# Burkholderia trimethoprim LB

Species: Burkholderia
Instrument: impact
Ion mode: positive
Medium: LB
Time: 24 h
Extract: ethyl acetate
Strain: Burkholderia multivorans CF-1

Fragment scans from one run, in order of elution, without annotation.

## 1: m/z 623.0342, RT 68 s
30-100%: [623.0324 540.0067 393.9705 477.9902 475.9944 413.9773]
10-30%: [558.0140 455.9896 415.9725 289.9433 331.9531 351.9615 353.9559 269.9389]

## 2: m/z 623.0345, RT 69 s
30-100%: [623.0309 540.0060 477.9897 393.9706 475.9944 455.9877]
10-30%: [558.0186 413.9770 331.9541 351.9606 415.9718 269.9389 541.0038 290.9286]

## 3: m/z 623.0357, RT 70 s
30-100%: [623.0316 540.0074 477.9900 393.9722 558.0154]
10-30%: [475.9947 455.9889 413.9776 331.9560 415.9756 289.9434 351.9607 269.9397 541.0129]

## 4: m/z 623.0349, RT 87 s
30-100%: [623.0314 540.0066 393.9710 477.9895]
10-30%: [455.9889 415.9741 558.0176 475.9936 331.9539 413.9749 289.9433 351.9610 291.9402 269.9377]

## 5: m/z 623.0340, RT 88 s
30-100%: [623.0319 540.0063 477.9905 393.9696 475.9939]
10-30%: [558.0164 331.9532 413.9779 455.9858 415.9736 351.9609 290.9285 457.9889 329.9610]

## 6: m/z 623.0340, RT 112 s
30-100%: [623.0331 540.0065 393.9707 477.9903]
10-30%: [475.9992 455.9852 558.0147 413.9768 331.9550 415.9739 351.9590 289.9421]

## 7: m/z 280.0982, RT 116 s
30-100%: [84.9609 107.0501 280.0972 136.0768]

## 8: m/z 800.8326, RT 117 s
30-100%: [280.0975]
10-30%: [540.2123 540.7134]
0-10%: [283.1059 410.1544 345.0763 281.0991 541.2129 410.6556 363.0858]

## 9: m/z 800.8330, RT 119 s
30-100%: [280.0976]
10-30%: [540.2126 540.7139 283.1067]
0-10%: [410.1552 541.2127 345.0766 281.1003 410.6569 363.0897 282.0938]

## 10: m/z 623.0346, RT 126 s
30-100%: [623.0305 540.0065 475.9950 477.9904 558.0148]
10-30%: [455.9871 393.9702 331.9534 415.9739 269.9376 413.9793 351.9605 457.9852 125.9929]

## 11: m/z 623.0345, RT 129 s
30-100%: [623.0318 540.0070 393.9701 477.9887 475.9937 558.0168 455.9878]
10-30%: [331.9539 413.9762 351.9594 415.9740 353.9566 289.9453 269.9379]

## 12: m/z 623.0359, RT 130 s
30-100%: [623.0302 540.0058 477.9910 393.9719]
10-30%: [331.9532 475.9912 413.9765 558.0192 455.9879 415.9713 269.9352 351.9576 289.9436 290.9273]

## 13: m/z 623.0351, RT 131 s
30-100%: [623.0313 540.0058 477.9887 393.9702]
10-30%: [331.9532 455.9872 475.9922 413.9778 415.9724 351.9589 558.0176 289.9436 353.9559 290.9294]

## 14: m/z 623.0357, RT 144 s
30-100%: [623.0323 540.0074 393.9710 477.9873 558.0152 455.9888]
10-30%: [331.9553 475.9936 413.9786 415.9715 351.9612]

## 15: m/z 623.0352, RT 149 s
30-100%: [623.0332 540.0051 475.9945 393.9712 477.9890 331.9539]
10-30%: [413.9777 558.0147 455.9886 415.9726 351.9579 289.9432 125.9916 274.9299]

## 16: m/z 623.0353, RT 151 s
30-100%: [623.0316 540.0062 477.9883 393.9701 413.9762]
10-30%: [475.9921 558.0178 455.9892 331.9538 415.9723 289.9428 351.9597 269.9369 291.9369]

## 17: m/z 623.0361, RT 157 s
30-100%: [623.0306 540.0062 477.9880 393.9712 331.9550 455.9877]
10-30%: [475.9950 558.0176 413.9763 415.9712 289.9440 269.9352 351.9606 373.9637]

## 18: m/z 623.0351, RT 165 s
30-100%: [623.0337 540.0049 393.9702 477.9924 558.0165]
10-30%: [413.9790 475.9943 455.9907 331.9534 289.9454 457.9823 415.9723 351.9598]

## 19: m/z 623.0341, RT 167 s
30-100%: [623.0318 540.0071 477.9910 393.9728 558.0178]
10-30%: [475.9952 455.9890 331.9545 415.9738 413.9783 125.9915]

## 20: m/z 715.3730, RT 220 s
30-100%: [313.1085 295.0970 505.2333 331.1187]
10-30%: [523.2449 506.2351 296.1005 314.1110]
0-10%: [267.1022 332.1216 524.2451 249.0925 84.9601]

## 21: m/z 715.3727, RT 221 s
30-100%: [295.0969 313.1078 505.2330 331.1180]
10-30%: [523.2434 506.2361 296.0991 314.1105]
0-10%: [332.1216 524.2477 267.1035 84.9599 249.0916 285.1122]

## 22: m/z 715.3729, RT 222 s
30-100%: [295.0970 313.1073 505.2332 331.1189]
10-30%: [523.2446 506.2358 314.1108 296.1006]
0-10%: [249.0912 524.2477 332.1219 267.1011 507.2375 285.1142]

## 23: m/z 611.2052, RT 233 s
30-100%: [367.0820 296.0457 369.0798 298.0427]
10-30%: [368.0865 264.1029 306.0294]
0-10%: [297.0473 350.0569 349.0744 308.0280 245.1301 139.0408]

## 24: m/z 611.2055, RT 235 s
30-100%: [367.0833 296.0457 369.0803 298.0445]
10-30%: [264.1031 306.0299 368.0859 297.0487]
0-10%: [350.0550 349.0721 308.0269 278.0335 139.0399 352.0541]

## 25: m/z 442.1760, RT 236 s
30-100%: [267.1117 233.1273 198.0531]
10-30%: [298.0453 268.1125 251.1374]
0-10%: [115.0872]

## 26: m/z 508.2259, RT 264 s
30-100%: [267.1107 264.1028]
0-10%: [268.1131 245.1287 386.1611]

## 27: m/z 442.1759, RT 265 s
30-100%: [267.1104 198.0529]
10-30%: [268.1136]
0-10%: [245.1288 199.0564]

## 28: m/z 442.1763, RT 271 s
30-100%: [267.1107 198.0530]
10-30%: [268.1147]
0-10%: [199.0564 216.0636]

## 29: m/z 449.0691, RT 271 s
30-100%: [449.0666 447.0689]
10-30%: [375.1173]
0-10%: [203.0798]

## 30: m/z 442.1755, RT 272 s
30-100%: [267.1109 198.0531]
10-30%: [268.1141]
0-10%: [199.0565]

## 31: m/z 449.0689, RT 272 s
30-100%: [449.0660 447.0696]
0-10%: [375.1158 411.0945]

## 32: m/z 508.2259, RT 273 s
30-100%: [267.1103]
10-30%: [264.1021]
0-10%: [268.1145 245.1278 386.1609]

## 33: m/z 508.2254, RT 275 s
30-100%: [267.1107 264.1025]
0-10%: [268.1141 386.1617 245.1290 283.0744 265.1052]

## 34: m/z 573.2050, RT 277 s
30-100%: [329.0808 283.0755 301.0864 347.0919 319.0974]
10-30%: [284.0776 330.0836 527.1946 302.0900]
0-10%: [286.1407 348.0955]

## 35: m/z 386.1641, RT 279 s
30-100%: [264.1021]
10-30%: [283.0772 301.0861 245.1292]
0-10%: [319.0979 120.0813 70.0651 228.0826 169.0586 154.0727]

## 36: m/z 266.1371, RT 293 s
30-100%: [182.0496 266.1364 134.0464]
10-30%: [165.0230 248.0963 183.0522]
0-10%: [167.0252]

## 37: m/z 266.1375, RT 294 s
30-100%: [266.1363]
10-30%: [182.0500]
0-10%: [134.0467 165.0229]

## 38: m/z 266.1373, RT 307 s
30-100%: [266.1363]
10-30%: [206.0837]
0-10%: [207.0902 247.0874 219.0927 167.0622]

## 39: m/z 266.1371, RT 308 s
30-100%: [266.1370]
10-30%: [206.0842]
0-10%: [207.0895 247.0882 167.0614 219.0925]

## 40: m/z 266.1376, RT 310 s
30-100%: [266.1365]
10-30%: [206.0849]
0-10%: [207.0889 167.0600 219.0917 247.0858]

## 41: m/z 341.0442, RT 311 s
30-100%: [341.0432 325.0120 339.0447 123.0668 323.0145]
10-30%: [216.1009 231.0881 326.0158 324.0169 215.0935]
0-10%: [297.0151 187.0981 188.1043 81.0454]

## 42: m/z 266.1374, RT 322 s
30-100%: [266.1364]
10-30%: [206.0844]
0-10%: [207.0910 247.0874 219.0914 167.0616 235.0869 185.0720 248.0914 166.0480]

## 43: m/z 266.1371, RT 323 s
30-100%: [266.1366]
10-30%: [206.0842]
0-10%: [247.0872 207.0901 219.0910 167.0598 166.0475 248.0911]

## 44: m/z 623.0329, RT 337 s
30-100%: [623.0289 540.0063 393.9721 477.9903 331.9538 413.9768]
10-30%: [455.9882 558.0164 475.9968 415.9733 351.9594 289.9440 276.1779]

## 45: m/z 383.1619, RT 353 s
30-100%: [383.1609]
0-10%: [253.0977]

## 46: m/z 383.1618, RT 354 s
30-100%: [383.1613]
0-10%: [253.0992]

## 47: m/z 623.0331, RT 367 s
30-100%: [623.0330 540.0064 393.9715 477.9883 475.9925]
10-30%: [413.9793 558.0129 331.9567 455.9886 125.9908]

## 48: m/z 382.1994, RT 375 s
30-100%: [382.1987]

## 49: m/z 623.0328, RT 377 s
30-100%: [623.0295 540.0055 393.9702 475.9930 477.9877 558.0150 455.9870 331.9541]
10-30%: [413.9756 351.9573 289.9445 291.9391]

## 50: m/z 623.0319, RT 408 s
30-100%: [623.0312 540.0059 393.9702 477.9898]
10-30%: [558.0181 475.9910 413.9781 455.9874 289.9449 125.9917]

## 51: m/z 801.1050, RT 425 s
30-100%: [411.0476 413.0459]
10-30%: [412.0519]
0-10%: [414.0481 339.0941 415.0448 375.0741]

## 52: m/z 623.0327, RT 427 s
30-100%: [623.0300 540.0048 477.9910 393.9714 558.0160]
10-30%: [475.9937 455.9869 331.9528 351.9591]

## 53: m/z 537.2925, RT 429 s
30-100%: [537.2903]
10-30%: [134.0815 352.1158 283.1282]
0-10%: [290.1342 167.1432 152.0918 277.1130 369.1415 291.1396 326.1358 122.0613 176.0329]

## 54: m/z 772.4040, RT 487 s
30-100%: [772.4040]
10-30%: [408.2155 696.3850 206.1149]
0-10%: [313.1641 697.3898 123.0652 176.1050 345.1542 122.0583 241.1211]

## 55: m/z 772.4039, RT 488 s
30-100%: [772.4023]
10-30%: [408.2145 696.3868 313.1655 206.1158]
0-10%: [123.0653 241.1182 176.1047 728.4075 503.2657 345.1557 697.3911 122.0581 409.2185]

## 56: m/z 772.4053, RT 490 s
30-100%: [772.4015]
10-30%: [408.2141 313.1645 206.1150]
0-10%: [123.0656 696.3859 176.1043 503.2652 241.1182 697.3945 728.4061 345.1532 122.0572]

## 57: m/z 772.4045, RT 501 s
30-100%: [772.4016]
10-30%: [408.2150 696.3892]
0-10%: [728.4113 697.3893 729.4150 206.1148 313.1662 176.1066 123.0657]

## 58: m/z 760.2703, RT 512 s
30-100%: [760.2698 421.2427]
10-30%: [516.2789]
0-10%: [422.2464 350.2055 552.2571 378.2025 758.7628 285.1826 758.2593 228.1593 517.2799 449.2454 293.1218]

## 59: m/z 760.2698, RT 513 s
30-100%: [760.2689 421.2420]
10-30%: [516.2796]
0-10%: [422.2462 350.2057 552.2565 285.1812 758.7606 228.1597 517.2803 293.1230 449.2412 378.1994 758.2577]

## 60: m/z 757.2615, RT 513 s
30-100%: [285.1806 757.2612 356.2173 511.1361 648.1136]
10-30%: [228.1594 738.2896 383.0777 385.0722 740.2837 421.2438 513.1343 650.1133 357.2204]

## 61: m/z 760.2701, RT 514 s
30-100%: [760.2686 421.2424]
10-30%: [516.2795 422.2455]
0-10%: [552.2552 350.2052 285.1815 517.2808 228.1597 758.7621 758.2593 449.2379 378.2010 688.3167]

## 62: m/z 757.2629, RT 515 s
30-100%: [285.1812 757.2615 228.1598 356.2179 738.2855]
10-30%: [648.1163 383.0770 421.2432 511.1363 650.1095 740.2836 385.0749 129.0659 389.1253]

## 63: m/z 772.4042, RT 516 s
30-100%: [772.4018]
10-30%: [696.3884 728.4123]
0-10%: [408.2169 697.3868 729.4210 382.1987 448.2462 313.1636]

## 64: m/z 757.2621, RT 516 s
30-100%: [285.1810 757.2578 356.2170]
10-30%: [421.2445 755.3977 680.3884 738.2895 383.0751 511.1339 385.0768 740.2849 425.1572 228.1583]

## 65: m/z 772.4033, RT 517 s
30-100%: [772.4008]
10-30%: [728.4118 696.3862]
0-10%: [408.2159 697.3895 729.4164 382.1996 425.1557 392.2215]

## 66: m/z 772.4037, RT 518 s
30-100%: [772.4028]
10-30%: [728.4149 696.3875]
0-10%: [729.4172 408.2141 382.1994 697.3906 425.1618]

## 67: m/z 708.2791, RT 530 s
30-100%: [228.1593 285.1809 708.2749 356.2177 481.1255 335.0570 353.0668]
10-30%: [296.0450 483.1227 337.0537 101.0709 355.0622 298.0422 129.0657]

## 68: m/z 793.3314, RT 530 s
30-100%: [228.1596 299.1966 793.3293 427.2558 356.2175 367.0827 129.0655 296.0462]
10-30%: [495.1389 200.1034 298.0424 369.0799 498.2922 566.1786]

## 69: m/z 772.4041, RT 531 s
30-100%: [772.4012]
10-30%: [728.4121 696.3864]
0-10%: [729.4163 408.2150 697.3898 366.2042 382.2016]

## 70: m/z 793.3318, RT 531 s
30-100%: [228.1593 299.1965 356.2185 427.2541 793.3278 367.0827 296.0457]
10-30%: [129.0660 200.1029 495.1407 369.0793 298.0423 498.2915 300.1995]

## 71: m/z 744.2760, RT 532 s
30-100%: [744.2742 421.2422]
10-30%: [516.2795 422.2460]
0-10%: [350.2050 552.2556 517.2815 449.2381 672.3210 378.2001 228.1599 293.1241 742.2634 708.2985]

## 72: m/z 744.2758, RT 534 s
30-100%: [744.2729 421.2425]
10-30%: [516.2792 422.2456 552.2555]
0-10%: [350.2047 517.2808 285.1809 449.2391 293.1216 228.1588 672.3212 378.2009 742.7667]

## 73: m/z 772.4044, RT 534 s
30-100%: [772.4012]
10-30%: [728.4144 696.3851 408.2151]
0-10%: [729.4168 697.3884 392.2199 448.2469 366.2066]

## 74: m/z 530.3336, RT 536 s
30-100%: [195.1129 530.3329]
10-30%: [167.1186 167.1418 320.1729]
0-10%: [196.1167 280.1409 512.2219 235.1196 107.0489 125.0705]

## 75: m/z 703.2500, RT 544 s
30-100%: [703.2482 364.2213]
10-30%: [147.0812 672.3898 107.0494 459.2602 628.3979 423.2525 409.1628 365.2247 164.1073 95.0859 217.1225 293.1833]

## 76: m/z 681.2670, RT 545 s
30-100%: [228.1595 681.2665 454.1145 299.1964 312.0406 383.0778 410.1645 409.1631]
10-30%: [385.0758 456.1121 115.0869 314.0370 200.1647 370.2364]

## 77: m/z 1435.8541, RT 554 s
30-100%: [718.4306 423.2529 719.4333 686.4049]
10-30%: [405.2422 1435.8535 642.4150 424.2556 379.2631 687.4090 387.2316 720.4365 283.1692]
0-10%: [246.1486]

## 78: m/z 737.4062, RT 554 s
30-100%: [664.3966]
10-30%: [665.4014 282.1856 699.3953 661.8887 661.3881 699.8962]
0-10%: [662.3491 662.3884 737.4049 340.6875 700.3982 283.1876 666.4034]

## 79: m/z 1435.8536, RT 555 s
30-100%: [718.4300 423.2527 719.4333]
10-30%: [686.4050 405.2424 1435.8508 642.4154 379.2632 424.2563 687.4071 387.2317 720.4362]
0-10%: [643.4182 246.1494]

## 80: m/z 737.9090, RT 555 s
30-100%: [664.3970]
10-30%: [665.4010]
0-10%: [661.3875 661.8903 699.3966 662.3544 282.1853 699.8955 340.6855 700.4039 737.9098 341.1870 666.4042 718.4279]

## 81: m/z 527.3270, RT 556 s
30-100%: [256.1698 272.1649]
10-30%: [257.1734]
0-10%: [273.1681]

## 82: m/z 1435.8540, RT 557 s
30-100%: [718.4316 423.2534 719.4349]
10-30%: [686.4053 405.2425 1435.8539 642.4160 424.2570 379.2637 687.4084 387.2322 720.4376]
0-10%: [643.4193 283.1694]

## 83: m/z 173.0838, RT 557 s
30-100%: [173.0833 144.0810]
10-30%: [130.0656 145.0856]
0-10%: [143.0730 118.0664 117.0700 128.0497 115.0543 131.0690 117.0568 158.0597 91.0542 103.0549]

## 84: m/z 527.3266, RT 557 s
30-100%: [256.1696 272.1645]
10-30%: [257.1728]
0-10%: [273.1684]

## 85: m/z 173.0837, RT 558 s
30-100%: [173.0835 144.0810]
10-30%: [130.0651 145.0854]
0-10%: [143.0727 118.0654 117.0697 103.0540 131.0712 128.0510 115.0544 91.0555 158.0595]

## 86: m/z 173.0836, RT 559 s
30-100%: [144.0807 173.0833]
10-30%: [130.0647 145.0849]
0-10%: [143.0730 117.0684 118.0656 91.0538 103.0540 158.0602 115.0543 128.0493 131.0698]

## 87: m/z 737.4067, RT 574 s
30-100%: [364.1008 664.3972]
10-30%: [398.2432 665.3981]
0-10%: [365.1032 661.3869 661.8911 346.0907 147.0823 699.3944 699.8951 107.0503 201.1276]

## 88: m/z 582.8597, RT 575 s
30-100%: [395.2327 582.8578 404.2388 395.7356]
10-30%: [404.7404 396.2350]
0-10%: [405.2428 376.2597]

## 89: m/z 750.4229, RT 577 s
30-100%: [376.2600 750.4213]
10-30%: [107.0493 377.2633 229.1223]
0-10%: [246.1497 201.1273 133.0650 264.1597 398.2417 272.1667 159.0806 356.2210 732.4084]

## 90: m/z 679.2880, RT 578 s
30-100%: [398.2415 296.0457 228.1597 313.2129 679.2855 367.0831 452.1353 298.0428]
10-30%: [454.1317 369.0804 384.2502 129.1024 453.1373 306.0291]

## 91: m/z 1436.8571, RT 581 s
30-100%: [718.4312 719.4345 423.2540]
10-30%: [1436.8569 405.2428 272.1651 356.2222 290.1756 686.4058 379.2639 424.2569 95.0860 387.2322 720.4384]
